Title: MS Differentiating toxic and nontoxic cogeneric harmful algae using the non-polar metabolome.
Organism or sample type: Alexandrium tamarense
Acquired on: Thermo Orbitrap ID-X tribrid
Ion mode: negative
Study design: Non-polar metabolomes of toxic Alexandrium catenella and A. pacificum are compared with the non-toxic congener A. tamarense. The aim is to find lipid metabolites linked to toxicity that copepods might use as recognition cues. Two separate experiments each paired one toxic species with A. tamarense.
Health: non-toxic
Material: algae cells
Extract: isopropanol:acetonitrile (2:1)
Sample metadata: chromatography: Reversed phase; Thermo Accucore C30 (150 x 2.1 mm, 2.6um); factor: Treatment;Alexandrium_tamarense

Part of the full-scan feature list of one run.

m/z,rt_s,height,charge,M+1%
979.382,114,1.0e5,-,-
858.437,115,4.8e5,-,-
891.457,115,3.6e5,1,61
629.225,115,3.4e5,1,36
923.465,115,3.1e5,1,55
864.429,115,2.8e5,-,-
735.396,115,2.3e5,1,38
1263.360,115,2.2e5,1,108
713.503,115,1.9e5,1,32
851.436,115,1.9e5,1,54
690.407,115,1.5e5,-,-
789.407,115,1.4e5,-,-
541.279,115,1.2e5,-,-
1027.583,115,1.2e5,-,-
673.299,115,1.1e5,-,-
1068.547,115,1.0e5,-,-
835.415,115,4.7e5,1,45
757.511,115,4.1e5,1,53
637.323,115,3.7e5,1,36
829.438,115,3.5e5,1,49
903.530,115,3.0e5,1,59
889.442,115,2.5e5,1,46
823.542,115,1.9e5,1,40
975.442,115,1.5e5,1,68
723.396,115,1.5e5,-,-
897.441,115,1.4e5,-,-
699.430,115,1.3e5,-,-
971.411,115,1.2e5,-,-
653.301,115,1.2e5,-,-
787.397,115,1.1e5,-,-
379.216,115,1.1e5,-,-
1153.651,116,5.8e5,1,71
1151.636,116,3.8e5,1,71
1248.368,116,3.1e5,1,64
1169.646,116,2.4e5,1,80
1247.365,116,2.0e5,-,-
862.414,116,1.7e5,-,-
783.162,116,1.6e5,-,-
455.269,116,1.5e5,-,-
1097.719,116,1.4e5,1,58
815.459,116,1.3e5,-,-
879.466,116,1.3e5,-,-
743.347,116,1.2e5,-,-
737.445,116,1.1e5,-,-
243.197,116,1.1e5,-,-
958.521,116,1.0e5,-,-
699.357,116,1.0e5,-,-
904.479,116,1.0e5,-,-
681.419,116,5.8e5,1,47
851.447,116,4.3e5,1,51
717.396,116,3.2e5,1,41
875.384,116,3.0e5,1,42
353.215,116,2.8e5,-,-
455.244,116,2.8e5,1,23
737.172,116,2.5e5,-,-
1053.510,116,2.0e5,-,-
832.458,116,2.0e5,-,-
397.238,116,1.6e5,-,-
745.381,116,1.5e5,-,-
704.405,116,1.4e5,-,-
483.274,116,1.4e5,-,-
1025.479,116,1.4e5,1,60
499.295,116,1.3e5,-,-
644.401,116,1.2e5,-,-
862.468,117,6.4e5,1,38
877.460,117,5.6e5,-,-
264.161,117,5.4e5,1,22
439.286,117,4.2e5,1,30
367.231,117,4.2e5,-,-
683.435,117,2.7e5,-,-
1293.371,117,2.6e5,1,88
383.223,117,2.3e5,-,-
170.833,117,2.2e5,-,-
536.345,117,2.2e5,-,-
803.422,117,2.1e5,1,42
721.451,117,2.0e5,-,-
897.372,117,1.9e5,-,-
679.407,117,1.7e5,-,-
297.222,117,1.7e5,-,-
1021.538,117,1.5e5,-,-
895.426,117,1.4e5,1,81
377.189,117,1.4e5,-,-
407.187,117,1.3e5,-,-
168.836,117,1.2e5,-,-
646.381,117,1.0e5,-,-
739.394,117,3.5e5,1,38
689.247,117,2.4e5,-,-
492.355,117,1.4e5,-,-
1043.499,117,1.4e5,-,-
505.354,117,1.1e5,-,-
373.111,117,1.1e5,-,-
441.301,117,1.1e5,-,-
593.359,117,1.1e5,-,-
757.381,118,2.9e5,-,-
417.211,118,2.3e5,-,-
535.292,118,1.7e5,-,-
782.470,118,1.3e5,-,-
443.349,118,1.0e5,-,-
273.187,118,3.5e5,-,-
1051.549,118,3.1e5,1,64
969.556,118,2.0e5,1,55
805.438,118,1.7e5,1,47
299.259,118,1.6e5,-,-
796.486,118,1.4e5,-,-
672.396,118,1.1e5,-,-
742.438,118,1.1e5,-,-
699.381,119,3.2e5,-,-
173.436,119,2.1e5,-,-
603.355,119,1.9e5,-,-
606.385,119,1.8e5,-,-
938.549,119,1.7e5,-,-
1317.933,119,1.6e5,1,88
544.290,119,1.3e5,-,-
888.969,120,4.1e5,1,31
1310.803,120,1.8e5,1,67
730.438,120,1.5e5,-,-
758.384,120,1.4e5,-,-
614.391,120,1.3e5,-,-
457.296,120,1.3e5,-,-
461.364,120,3.6e5,-,-
476.302,120,2.2e5,1,33
1077.742,120,1.7e5,1,72
561.327,120,1.4e5,-,-
1013.703,120,1.3e5,1,58
664.323,120,1.1e5,-,-
1348.815,120,1.0e5,1,71
369.243,121,3.1e5,1,29
1091.720,121,1.9e5,1,60
255.233,121,1.7e5,-,-
537.899,121,1.4e5,-,-
700.384,121,1.4e5,-,-
530.868,121,1.3e5,-,-
429.286,121,5.2e5,1,25
771.396,121,4.9e5,1,42
1654.089,121,4.7e5,1,102
629.348,121,3.2e5,1,51
507.370,121,1.8e5,-,-
1496.888,121,1.6e5,1,74
648.343,121,1.3e5,-,-
521.290,121,1.1e5,-,-
1235.717,121,1.0e5,-,-
602.352,122,6.1e5,-,-
445.260,122,6.0e5,1,27
756.454,122,4.4e5,1,40
1198.751,122,2.0e5,-,-
397.275,122,1.3e5,-,-
1479.898,122,1.0e5,2,113
333.220,122,4.3e5,1,27
747.396,122,2.8e5,1,32
706.438,122,2.7e5,-,-
994.669,122,2.4e5,1,41
1083.754,122,1.7e5,-,-
759.396,123,5.6e5,1,51
738.444,123,1.9e5,-,-
450.359,123,1.7e5,-,-
395.244,123,1.6e5,-,-
698.448,123,1.6e5,1,60
605.317,123,1.4e5,-,-
459.276,123,1.3e5,-,-
355.019,123,1.0e5,-,-
646.417,123,5.1e5,1,43
689.247,123,3.4e5,1,41
949.481,123,2.7e5,1,62
700.428,123,2.6e5,1,42
951.496,123,2.3e5,1,73
711.315,123,1.9e5,1,54
628.406,123,1.7e5,-,-
714.443,123,1.7e5,-,-
705.241,123,1.5e5,-,-
878.527,123,1.1e5,1,62
880.434,123,1.0e5,-,-
887.480,124,5.8e5,1,60
734.186,124,4.2e5,1,27
413.270,124,3.3e5,1,31
769.441,124,2.2e5,1,45
903.476,124,2.1e5,-,-
580.339,124,2.1e5,1,52
640.406,124,1.8e5,-,-
632.401,124,1.4e5,-,-
692.459,124,1.2e5,1,53
789.331,124,5.6e5,1,59
383.328,124,4.1e5,1,28
761.412,124,2.9e5,1,44
880.543,124,2.3e5,-,-
702.443,124,2.3e5,1,63
636.396,124,1.4e5,-,-
789.410,124,1.2e5,-,-
839.423,124,1.2e5,-,-
625.344,124,1.2e5,-,-
636.352,124,1.1e5,-,-
830.442,124,1.1e5,-,-
998.532,124,1.0e5,-,-
723.396,124,1.0e5,-,-
560.380,125,4.8e5,1,31
562.359,125,4.3e5,1,28
589.323,125,2.6e5,1,33
809.436,125,2.2e5,-,-
886.469,125,2.1e5,-,-
879.431,125,1.9e5,-,-
893.457,125,1.8e5,1,62
